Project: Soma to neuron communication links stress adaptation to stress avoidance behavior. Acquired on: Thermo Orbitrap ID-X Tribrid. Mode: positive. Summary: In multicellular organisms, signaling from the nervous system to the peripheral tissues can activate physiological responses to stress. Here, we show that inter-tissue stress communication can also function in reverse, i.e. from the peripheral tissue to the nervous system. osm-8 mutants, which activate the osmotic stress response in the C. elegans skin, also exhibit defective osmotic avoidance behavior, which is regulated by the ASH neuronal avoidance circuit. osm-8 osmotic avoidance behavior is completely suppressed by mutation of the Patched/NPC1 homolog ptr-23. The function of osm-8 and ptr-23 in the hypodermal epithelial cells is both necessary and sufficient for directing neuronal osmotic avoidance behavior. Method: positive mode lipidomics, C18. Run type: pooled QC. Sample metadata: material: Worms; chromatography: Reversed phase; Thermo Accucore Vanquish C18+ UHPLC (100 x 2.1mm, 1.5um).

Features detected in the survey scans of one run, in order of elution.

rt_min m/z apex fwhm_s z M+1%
0.42 269.1385 1.6e5 34 - -
0.64 298.0968 1.7e6 6 1 13
0.64 399.1549 1.5e6 8 1 24
0.64 283.1750 1.5e6 8 - -
0.64 344.2278 1.4e6 8 - -
0.64 308.1339 1.3e6 6 - -
0.64 388.2541 1.3e6 8 - -
0.64 432.2802 1.2e6 8 1 18
0.64 291.1074 1.1e6 6 - -
0.64 476.3065 9.2e5 8 - -
0.64 300.2017 8.7e5 8 - -
0.64 284.1605 6.7e5 6 - -
0.64 520.3326 6.4e5 8 - -
0.64 327.2013 6.2e5 6 - -
0.64 818.3590 5.0e5 6 - -
0.64 564.3590 4.9e5 8 - -
0.64 269.1747 3.6e5 12 - -
0.64 608.3854 2.9e5 8 - -
0.64 352.1602 2.8e5 5 - -
0.64 265.1798 2.2e5 6 - -
0.64 269.1377 1.9e5 32 - -
0.64 502.2642 1.6e5 8 - -
0.67 416.2278 1.5e6 6 1 27
0.67 302.1961 1.3e6 8 - -
0.67 574.2858 5.1e5 6 - -
0.67 446.2383 4.5e5 6 - -
0.67 461.2577 3.9e5 17 - -
0.67 295.2127 3.1e5 12 - -
0.67 504.2804 3.0e5 20 - -
0.67 257.1972 2.9e5 8 - -
0.67 490.2645 2.3e5 9 - -
0.67 414.2849 1.7e5 8 - -
0.67 356.2431 1.6e5 8 - -
0.69 267.2430 1.3e6 8 - -
0.69 305.1569 1.3e6 8 - -
0.69 616.3844 8.9e5 6 - -
0.69 349.1832 7.0e5 8 - -
0.69 255.2430 6.9e5 5 - -
0.69 356.2696 5.7e5 6 - -
0.69 282.2274 5.3e5 6 - -
0.69 255.2066 4.8e5 12 - -
0.69 257.2223 4.6e5 9 - -
0.69 393.2094 4.4e5 8 - -
0.69 270.2176 4.1e5 8 - -
0.69 599.3688 3.9e5 6 - -
0.69 350.1808 3.9e5 12 - -
0.69 253.2273 3.6e5 9 - -
0.69 256.2019 3.4e5 9 - -
0.69 437.2356 3.2e5 6 - -
0.69 283.2379 3.0e5 9 - -
0.69 555.3429 2.9e5 8 - -
0.69 253.1911 2.6e5 14 - -
0.69 273.2172 2.5e5 8 - -
0.69 257.1856 1.5e5 20 - -
0.72 518.3111 1.2e6 6 1 32
0.72 261.1307 8.4e5 8 - -
0.72 271.2379 6.1e5 11 - -
0.72 321.1309 6.1e5 9 - -
0.72 513.2957 5.6e5 8 - -
0.72 314.1962 4.7e5 12 - -
0.72 453.2095 4.2e5 8 - -
0.72 262.2377 3.6e5 8 - -
0.72 258.1699 2.9e5 9 - -
0.72 499.4005 1.9e5 6 - -
0.75 252.1317 1.3e6 6 - -
0.75 270.2039 1.3e6 6 - -
0.75 514.3162 9.9e5 11 1 25
0.75 277.1049 4.4e5 8 - -
0.77 313.0894 1.4e6 9 1 12
0.77 585.3746 1.1e6 6 1 40
0.77 314.2326 1.1e6 8 1 28
0.77 261.1097 1.1e6 6 - -
0.77 289.1620 1.1e6 6 - -
0.77 272.2583 8.9e5 6 - -
0.77 272.1963 8.8e5 8 - -
0.77 353.2181 6.9e5 6 - -
0.77 305.1359 6.6e5 6 - -
0.77 278.6873 5.0e5 6 - -
0.77 382.2200 4.8e5 6 - -
0.77 482.2360 3.8e5 9 - -
0.77 265.1958 3.7e5 6 - -
0.77 285.2535 2.9e5 9 - -
0.77 267.1802 2.7e5 11 - -
0.77 251.1258 2.6e5 12 - -
0.77 265.2274 2.4e5 9 - -
0.77 299.2692 2.0e5 8 - -
0.80 260.2218 1.4e6 8 - -
0.80 529.3847 1.0e6 8 1 49
0.80 284.1855 1.0e6 6 - -
0.80 602.3685 9.2e5 8 - -
0.80 317.2095 8.5e5 5 - -
0.80 270.2426 7.2e5 8 - -
0.80 278.1855 7.0e5 9 - -
0.80 724.5107 6.9e5 8 1 48
0.80 386.2900 6.6e5 6 - -
0.80 300.2168 6.2e5 6 - -
0.80 298.2011 5.2e5 12 - -
0.80 267.1563 4.6e5 9 - -
0.80 269.2222 4.3e5 14 - -
0.80 427.1859 4.0e5 6 - -
0.80 315.2041 3.0e5 6 - -
0.80 342.2273 2.7e5 15 - -
0.80 285.2172 2.3e5 18 - -
0.80 455.3477 2.3e5 6 - -
0.80 521.3354 2.2e5 12 - -
0.80 299.2328 1.8e5 17 - -
0.82 399.1548 1.7e6 8 - -
0.82 643.4162 1.5e6 9 1 37
0.82 258.2062 1.2e6 12 - -
0.82 629.4006 1.2e6 8 1 48
0.82 362.2536 7.8e5 9 - -
0.82 372.2743 6.9e5 18 - -
0.82 326.3052 5.2e5 6 - -
0.82 256.2270 4.5e5 18 - -
0.82 630.3748 4.3e5 8 - -
0.82 260.1854 3.9e5 9 - -
0.82 268.2117 3.8e5 9 - -
0.82 322.2119 3.4e5 9 - -
0.82 344.2429 3.3e5 21 - -
0.82 284.2583 3.1e5 9 - -
0.82 536.3805 2.9e5 9 - -
0.82 259.2014 2.3e5 9 - -
0.82 271.2015 2.2e5 11 - -
0.82 267.2066 1.9e5 17 - -
0.82 281.2222 1.8e5 17 - -
0.82 281.2586 1.6e5 9 - -
0.85 273.1670 1.0e6 9 1 31
0.85 252.2168 8.6e5 6 - -
0.85 456.7928 5.9e5 6 - -
0.85 256.1906 4.1e5 11 - -
0.85 297.1418 4.0e5 9 - -
0.85 266.2325 3.9e5 6 - -
0.85 274.2011 3.7e5 12 - -
0.85 288.2167 3.5e5 15 - -
0.85 268.2634 2.7e5 5 - -
0.85 300.1804 1.9e5 21 - -
0.85 266.1749 1.9e5 11 - -
0.85 502.3026 1.9e5 12 - -
0.85 448.2328 1.7e5 6 - -
0.85 295.2378 1.4e5 15 - -
0.87 743.4322 1.1e6 8 1 34
0.87 406.7850 6.4e5 11 2 62
0.87 372.2196 5.9e5 6 - -
0.87 347.2480 5.9e5 6 - -
0.87 302.2324 4.8e5 12 - -
0.87 286.2376 3.7e5 20 - -
0.87 254.2113 3.3e5 18 - -
0.87 271.1902 3.2e5 21 - -
0.87 265.1796 2.5e5 17 - -
0.87 295.1766 2.1e5 9 - -
0.87 374.2173 2.0e5 15 - -
0.87 314.2688 1.7e5 21 - -
0.90 328.2481 5.2e5 12 - -
0.90 256.2088 4.6e5 8 - -
0.90 250.1185 3.7e5 8 - -
0.90 264.1956 3.6e5 12 - -
0.90 409.2807 3.5e5 6 - -
0.90 289.2485 3.3e5 6 - -
0.90 306.2061 3.2e5 8 - -
0.90 311.2215 3.1e5 49 - -
0.90 257.1746 2.9e5 18 - -
0.90 812.5625 2.8e5 9 1 53
0.90 270.2789 2.6e5 6 - -
0.90 361.2636 2.3e5 6 - -
0.90 280.1905 2.0e5 9 - -
0.90 256.8503 1.8e5 8 - -
0.90 326.2324 1.7e5 17 - -
0.90 414.3209 1.5e5 15 - -
0.90 404.2273 1.5e5 15 - -
0.90 486.3055 1.4e5 12 - -
0.92 511.4103 1.6e6 8 1 28
0.92 255.1953 9.9e5 15 - -
0.92 272.2219 7.6e5 15 - -
0.92 730.4423 4.5e5 6 - -
0.92 868.5526 4.3e5 12 1 35
0.92 328.2118 4.3e5 8 - -
0.92 250.1799 4.2e5 8 - -
0.92 316.2480 3.9e5 18 - -
0.92 274.2375 3.3e5 15 - -
0.92 323.2214 2.5e5 15 - -
0.92 341.2322 2.2e5 12 - -
0.92 327.2165 1.9e5 15 - -
0.92 252.1956 1.8e5 14 - -
0.92 360.2016 1.6e5 14 - -
0.92 318.2637 1.6e5 18 - -
0.95 434.7797 9.4e5 9 2 41
0.95 605.2854 7.7e5 6 1 34
0.95 316.2382 6.3e5 8 - -
0.95 598.3735 6.2e5 12 - -
0.95 515.3951 6.2e5 6 - -
0.95 267.1953 5.8e5 21 - -
0.95 288.2532 4.9e5 17 1 27
0.95 279.1954 3.4e5 15 - -
0.95 295.1903 3.3e5 14 - -
0.95 293.2110 3.3e5 41 - -
0.95 379.2701 3.3e5 11 - -
0.95 634.2942 3.1e5 6 - -
0.95 284.2218 2.6e5 18 - -
0.95 299.1851 2.5e5 17 - -
0.95 313.2371 2.4e5 17 - -
0.95 309.2059 2.2e5 21 - -
0.95 339.2162 2.1e5 17 - -
0.95 500.3777 2.0e5 9 - -
0.95 323.2579 2.0e5 12 - -
0.95 434.2742 1.8e5 14 - -
0.95 358.2949 1.5e5 14 - -
0.95 370.2587 1.5e5 17 - -
0.98 262.2011 4.7e5 12 - -
0.98 300.2532 3.6e5 18 - -
0.98 297.2060 3.5e5 24 - -
0.98 257.2109 3.1e5 15 - -
0.98 359.2062 3.0e5 14 - -
0.98 279.0931 2.4e5 14 - -
0.98 298.2375 2.0e5 15 - -
0.98 351.2527 1.8e5 12 - -
0.98 322.1858 1.6e5 11 - -
1.00 574.2855 1.1e6 8 1 25
1.00 287.1752 7.1e5 11 - -
1.00 368.3520 6.8e5 6 - -
1.00 467.2501 4.6e5 9 - -
1.00 352.2328 4.6e5 9 - -
1.00 621.3720 4.6e5 9 1 39
1.00 698.3893 4.6e5 11 - -
1.00 257.2223 4.1e5 12 - -
1.00 337.2370 3.2e5 17 - -
1.00 440.2114 3.1e5 8 - -
1.00 462.2419 3.1e5 9 - -
1.00 436.2537 2.4e5 14 - -
1.00 400.2696 2.0e5 11 - -
1.00 256.1987 1.8e5 11 - -
1.03 503.3110 1.5e6 24 1 44
1.03 701.3794 5.8e5 9 1 41
1.03 321.2423 3.8e5 34 - -
1.03 419.3009 3.6e5 9 - -
1.03 339.2527 3.5e5 17 - -
1.03 330.2637 3.4e5 17 - -
1.03 450.2695 3.4e5 26 - -
1.03 432.2954 2.0e5 9 - -
1.03 306.1910 1.5e5 15 - -
1.05 419.7744 1.4e6 12 2 66
1.05 504.3478 1.1e6 12 2 58
1.05 838.5417 9.5e5 8 1 46
1.05 545.3219 8.9e5 24 - -
1.05 452.2254 6.3e5 11 - -
1.05 328.2843 5.3e5 6 - -
1.05 281.2109 4.2e5 40 - -
1.05 340.2117 3.4e5 8 - -
1.05 299.1210 3.2e5 6 - -
1.05 285.2058 2.6e5 26 - -
1.05 283.1539 2.6e5 8 - -
1.05 1007.6879 2.3e5 11 - -
1.05 353.2319 2.0e5 23 - -
1.05 398.3262 1.7e5 17 - -
1.05 492.2806 1.7e5 14 - -
1.05 312.2532 1.6e5 20 - -
1.08 477.3795 1.4e6 11 1 32
1.08 277.1432 1.4e6 11 1 27
1.08 398.2408 8.5e5 9 1 19
1.08 434.3118 6.7e5 9 - -
1.08 269.2109 4.9e5 17 - -
1.08 812.4450 4.3e5 8 1 71
1.08 324.3260 3.4e5 8 - -
1.08 435.3331 3.4e5 9 - -
1.08 428.3370 2.3e5 31 - -
1.08 449.3481 1.7e5 9 - -
1.10 502.2644 6.7e5 11 - -
1.10 463.8011 6.2e5 6 - -
1.10 297.1330 5.6e5 12 - -
1.10 501.2953 5.4e5 18 - -
1.10 507.2198 4.7e5 6 - -
1.10 460.2888 4.3e5 21 - -
1.10 476.2639 3.7e5 14 - -
1.10 485.2379 3.4e5 11 - -
1.10 271.1538 2.9e5 6 - -
1.10 367.2475 2.0e5 15 - -
1.13 531.1523 7.0e5 17 1 33
1.13 340.2481 5.8e5 8 - -
1.13 520.2748 4.7e5 9 - -
1.13 818.3591 4.6e5 9 - -
1.15 453.2091 7.3e5 12 - -
1.15 472.2689 5.5e5 11 - -
1.15 447.2568 4.2e5 21 - -
1.15 546.3255 3.8e5 17 - -
1.15 358.2221 3.4e5 21 - -
1.15 415.1706 3.3e5 14 - -
1.15 415.2568 3.1e5 12 - -
1.15 263.1276 2.9e5 17 - -
1.15 431.2060 2.8e5 20 - -
1.15 353.2684 2.6e5 41 - -
1.15 299.2215 2.5e5 23 - -
1.15 416.2641 2.4e5 56 - -
1.18 448.2534 1.5e6 11 1 28
1.18 507.2809 9.1e5 9 - -
1.18 277.1068 6.5e5 12 - -
1.18 416.1963 5.9e5 15 - -
1.18 279.1225 5.1e5 15 - -
1.18 464.3020 4.1e5 8 - -
1.18 325.2372 4.0e5 49 - -
1.18 513.1794 3.5e5 15 - -
1.18 446.2378 3.3e5 14 - -
1.18 414.9839 3.2e5 14 - -
1.18 400.3053 2.1e5 34 - -
1.18 372.2744 1.8e5 56 - -
1.20 432.2573 1.7e6 14 - -
1.20 432.2222 1.2e6 12 - -
1.20 250.1184 1.1e6 9 - -
1.20 415.1876 9.5e5 12 - -
1.20 415.2347 9.1e5 14 1 24
1.20 435.1983 8.2e5 8 - -
1.20 530.3437 7.7e5 8 - -
1.20 467.3478 7.5e5 6 - -
1.20 269.1746 6.2e5 14 - -
1.20 415.1822 6.0e5 14 - -
1.20 415.2453 5.5e5 9 - -
1.20 290.2113 3.6e5 17 - -
1.20 458.2748 3.6e5 20 - -
1.20 293.2474 3.1e5 24 - -
1.20 494.2869 2.7e5 9 - -
1.20 344.2795 2.2e5 9 - -
1.23 446.2535 1.3e6 20 - -
1.23 268.2269 6.0e5 12 - -
1.23 757.4478 4.3e5 11 1 68
1.23 313.2372 3.3e5 17 - -
1.23 415.4396 3.2e5 17 - -
1.23 533.1473 3.0e5 18 - -
1.23 483.2488 1.9e5 9 - -
1.23 277.1796 1.7e5 14 - -
1.26 334.2376 6.7e5 8 - -
1.26 460.2903 5.2e5 11 - -
1.26 297.2423 4.9e5 55 - -
1.26 598.3822 4.4e5 20 - -
1.26 281.1746 2.6e5 40 - -
1.28 283.1903 5.8e5 37 - -
1.28 283.2266 4.4e5 24 - -
1.28 397.7977 3.8e5 6 - -
1.28 548.3738 3.3e5 11 2 38
1.28 912.5784 2.3e5 18 - -
1.28 412.3420 2.1e5 20 - -
1.28 504.3146 2.1e5 9 - -
1.28 330.2274 2.0e5 55 - -
1.28 402.2849 2.0e5 46 - -
1.31 438.2610 3.6e5 8 - -
1.31 266.2477 3.5e5 8 - -
1.31 404.2195 3.4e5 8 - -
1.31 279.2317 2.7e5 107 - -
1.31 254.2113 2.4e5 8 - -
1.31 474.2968 2.1e5 8 - -
1.31 386.2537 1.9e5 53 - -
1.31 413.1958 1.6e5 26 - -
1.31 337.2372 1.6e5 35 - -
1.31 367.2474 1.6e5 37 - -
1.33 307.2266 5.5e5 17 1 21
1.33 270.2426 3.2e5 9 - -
1.33 409.1748 3.2e5 6 - -
1.33 309.2059 1.9e5 55 - -
1.33 289.2160 1.9e5 20 - -
1.33 344.2430 1.8e5 50 - -
1.36 743.4323 6.0e5 8 1 45
1.36 513.8089 4.0e5 18 - -
1.36 641.4369 3.4e5 9 1 39
1.36 1026.6107 2.7e5 20 1 48
1.36 504.2798 2.7e5 14 - -
1.36 430.2698 2.5e5 11 - -
1.36 328.2116 1.8e5 17 - -
1.36 263.0814 1.6e5 8 - -
1.36 381.2997 1.5e5 41 - -
1.36 500.2768 1.5e5 6 - -
1.38 370.2950 4.2e5 14 1 24
1.38 265.2161 4.1e5 24 - -
1.38 358.2950 3.2e5 15 - -
1.38 611.3898 2.7e5 11 - -
1.38 474.2489 2.3e5 11 - -
1.38 364.1884 1.8e5 9 - -
1.38 409.3311 1.6e5 32 - -
1.41 304.2997 9.6e5 11 1 27
1.41 307.2630 5.1e5 18 - -
1.41 360.2017 2.5e5 319 - -
1.41 288.1805 2.4e5 324 - -
1.41 359.1786 2.2e5 15 - -
1.41 257.1383 2.0e5 268 - -
1.41 628.2960 2.0e5 11 - -
1.41 372.2380 1.5e5 43 - -
1.43 429.2269 3.6e5 14 1 29
1.43 546.2695 2.5e5 8 - -
1.43 267.1590 2.4e5 432 - -
1.43 478.3010 2.1e5 53 - -
1.43 490.2434 1.8e5 12 - -
1.43 832.3899 1.7e5 12 - -
1.43 574.3003 1.5e5 6 - -
1.43 518.2747 1.4e5 11 - -
1.43 370.3315 1.4e5 49 - -
1.46 388.2415 9.8e5 12 1 24
1.46 392.2278 4.6e5 324 - -
1.46 368.3158 2.8e5 14 - -
1.46 466.2923 1.7e5 9 - -
1.48 503.3245 1.4e6 9 1 27
1.48 1051.7149 8.8e5 12 1 63
1.48 625.4420 8.0e5 6 1 33
1.48 334.1859 7.7e5 324 - -
1.48 295.2267 3.2e5 85 - -
